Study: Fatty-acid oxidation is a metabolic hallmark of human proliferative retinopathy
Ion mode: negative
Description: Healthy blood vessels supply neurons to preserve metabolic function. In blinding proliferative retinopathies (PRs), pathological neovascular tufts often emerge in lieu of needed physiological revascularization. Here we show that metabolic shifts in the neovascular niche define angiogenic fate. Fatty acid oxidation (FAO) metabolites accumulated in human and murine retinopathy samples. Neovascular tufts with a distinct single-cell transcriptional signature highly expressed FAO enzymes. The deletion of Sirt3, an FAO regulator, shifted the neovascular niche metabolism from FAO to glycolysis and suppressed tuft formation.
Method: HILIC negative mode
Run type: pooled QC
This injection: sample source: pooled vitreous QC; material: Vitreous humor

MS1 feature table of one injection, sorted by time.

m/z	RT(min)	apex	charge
471.297	4.58	3.4e5	-
515.300	4.58	1.6e5	-
467.302	4.58	7.3e5	-
409.278	4.58	1.4e5	-
430.073	4.58	1.4e5	-
235.018	4.58	1.3e5	-
491.302	4.58	1.3e5	-
287.098	4.58	1.3e5	-
459.312	4.59	3.1e5	-
142.023	4.59	2.5e5	-
498.315	4.59	1.7e5	-
448.260	4.59	1.7e5	-
492.334	4.59	1.4e5	-
157.124	4.59	2.6e5	-
250.108	4.59	2.4e5	-
326.088	4.60	1.5e6	1
119.017	4.60	1.1e6	-
155.002	4.60	9.2e5	-
348.070	4.60	4.6e5	-
306.149	4.60	1.7e5	-
528.355	4.60	1.5e5	-
537.344	4.60	7.3e5	-
476.339	4.60	3.5e5	-
464.310	4.60	1.9e5	-
161.046	4.60	1.3e5	-
94.981	4.60	1.6e6	-
434.300	4.60	6.1e5	-
169.017	4.60	3.5e5	-
267.091	4.60	2.4e5	-
141.071	4.60	1.7e5	-
159.030	4.60	1.5e5	-
225.080	4.61	4.5e5	-
286.105	4.61	2.8e5	-
468.305	4.61	2.1e5	-
121.030	4.61	1.6e5	-
451.308	4.61	3.1e5	-
71.014	4.62	1.4e5	-
208.073	4.62	1.1e6	-
211.064	4.62	6.1e5	-
257.070	4.63	5.9e5	-
497.313	4.63	5.7e5	-
480.286	4.63	1.9e5	-
510.296	4.63	1.5e5	-
289.073	4.63	1.4e5	-
261.127	4.63	1.5e5	-
507.333	4.64	1.3e5	-
85.027	4.65	1.9e5	-
347.213	4.65	1.5e5	-
233.046	4.65	1.3e5	-
141.011	4.65	1.1e6	-
476.310	4.65	1.3e5	-
145.014	4.66	6.6e5	-
235.064	4.66	1.6e5	-
83.036	4.66	1.3e5	-
108.996	4.66	1.1e6	-
115.004	4.67	2.0e5	-
119.035	4.67	1.7e5	-
141.070	4.67	1.4e5	-
71.014	4.67	1.8e5	-
113.022	4.67	1.7e6	-
493.318	4.67	8.8e5	1
76.970	4.67	5.3e5	-
253.075	4.67	4.9e5	-
123.012	4.67	1.4e5	-
141.013	4.68	9.4e5	-
208.069	4.68	7.3e5	-
416.270	4.68	3.6e5	1
475.307	4.68	3.0e5	-
157.033	4.68	2.0e5	-
506.302	4.68	1.3e5	-
145.098	4.68	1.6e6	-
205.054	4.68	2.4e5	-
304.170	4.68	1.6e5	-
116.027	4.68	1.3e5	-
155.002	4.69	1.1e6	-
136.991	4.69	2.7e5	-
209.073	4.69	1.9e5	-
450.276	4.69	1.7e5	-
121.030	4.69	1.4e5	-
211.010	4.69	2.3e5	-
461.292	4.69	2.2e5	-
519.333	4.69	1.6e5	-
489.323	4.69	1.6e5	-
214.079	4.70	1.4e5	-
661.376	4.70	1.3e5	-
100.497	4.70	1.4e5	-
209.066	4.71	6.3e5	-
334.144	4.71	2.1e5	-
142.998	4.71	1.6e5	-
272.089	4.71	1.6e5	-
202.054	4.71	1.3e5	-
212.067	4.71	2.9e5	-
233.046	4.71	1.4e5	-
381.010	4.71	1.8e5	-
117.001	4.72	3.7e5	-
299.063	4.72	1.9e5	-
267.036	4.72	1.7e5	-
178.881	4.72	1.4e5	-
253.021	4.72	6.3e5	-
129.019	4.72	5.8e5	-
175.051	4.72	3.2e5	-
220.065	4.72	2.6e5	-
116.037	4.72	2.0e5	-
200.989	4.73	8.9e5	-
141.028	4.73	1.7e5	-
218.006	4.73	1.6e5	-
175.013	4.73	2.5e5	-
222.998	4.73	2.0e5	-
187.973	4.74	4.8e5	-
90.986	4.74	2.0e5	-
293.789	4.74	1.7e5	-
183.188	4.74	1.3e5	-
285.047	4.74	7.7e5	-
168.963	4.74	5.8e5	-
196.994	4.74	3.8e5	-
175.060	4.74	2.6e5	-
232.979	4.74	2.5e5	-
155.947	4.74	2.0e5	-
154.947	4.74	1.5e6	-
246.940	4.74	1.3e5	-
129.019	4.75	1.4e6	1
142.999	4.75	7.5e5	-
112.988	4.75	7.5e5	-
232.925	4.75	2.8e5	-
157.123	4.75	2.8e5	-
267.018	4.75	1.3e5	-
226.013	4.75	1.3e5	-
71.014	4.75	1.1e6	-
191.020	4.75	3.7e5	-
204.971	4.75	2.4e5	-
283.264	4.75	2.1e5	-
176.020	4.75	1.9e5	-
208.986	4.75	1.4e5	-
226.997	4.76	2.5e5	-
197.007	4.77	7.9e5	-
253.002	4.77	7.6e5	-
246.981	4.77	5.4e5	-
122.022	4.77	4.1e5	-
351.057	4.77	1.1e6	-
234.992	4.77	4.6e5	-
73.029	4.77	3.0e5	-
103.040	4.77	2.3e5	-
178.945	4.77	1.9e5	-
156.943	4.77	1.8e5	-
114.999	4.77	1.8e5	-
286.974	4.77	1.6e5	-
99.971	4.77	1.5e5	-
176.949	4.78	1.1e6	-
156.997	4.78	7.1e5	-
78.966	4.78	3.7e5	-
328.985	4.78	2.2e5	-
190.965	4.78	1.9e5	-
110.992	4.78	2.9e5	-
117.008	4.78	2.7e5	-
188.969	4.78	7.5e5	-
175.953	4.78	3.3e5	-
97.976	4.78	3.2e5	-
352.061	4.78	1.6e5	-
287.043	4.79	2.2e5	-
101.024	4.79	6.6e5	-
88.012	4.79	2.3e5	-
255.016	4.79	2.0e5	-
71.014	4.80	1.2e6	-
85.029	4.80	6.9e5	-
279.010	4.80	4.7e5	-
83.014	4.80	3.1e5	-
99.009	4.80	1.3e6	-
142.999	4.80	9.0e5	-
151.026	4.81	2.5e5	-
233.030	4.81	2.4e5	-
95.980	4.81	1.9e5	-
129.019	4.81	1.7e6	1
141.011	4.81	9.3e5	-
212.064	4.81	3.3e5	-
102.020	4.82	8.8e5	-
112.988	4.82	8.6e5	-
373.039	4.82	5.4e5	1
205.036	4.82	5.3e5	-
369.086	4.82	5.0e5	-
155.002	4.82	1.2e6	-
361.013	4.82	1.2e6	-
178.033	4.82	3.5e5	-
214.082	4.82	2.4e5	-
142.999	4.83	9.4e5	-
174.017	4.83	8.4e5	-
111.009	4.83	5.7e5	-
395.021	4.83	3.0e5	-
383.102	4.83	2.0e5	-
116.072	4.83	2.0e5	-
118.015	4.83	1.6e5	-
158.912	4.83	1.1e6	-
131.035	4.83	1.7e5	-
147.030	4.84	8.0e5	-
83.014	4.84	2.8e5	-
116.007	4.84	1.2e6	-
364.239	4.84	1.7e5	-
129.019	4.85	1.4e6	-
142.999	4.85	8.2e5	-
72.993	4.85	2.3e5	-
130.015	4.85	1.4e5	-
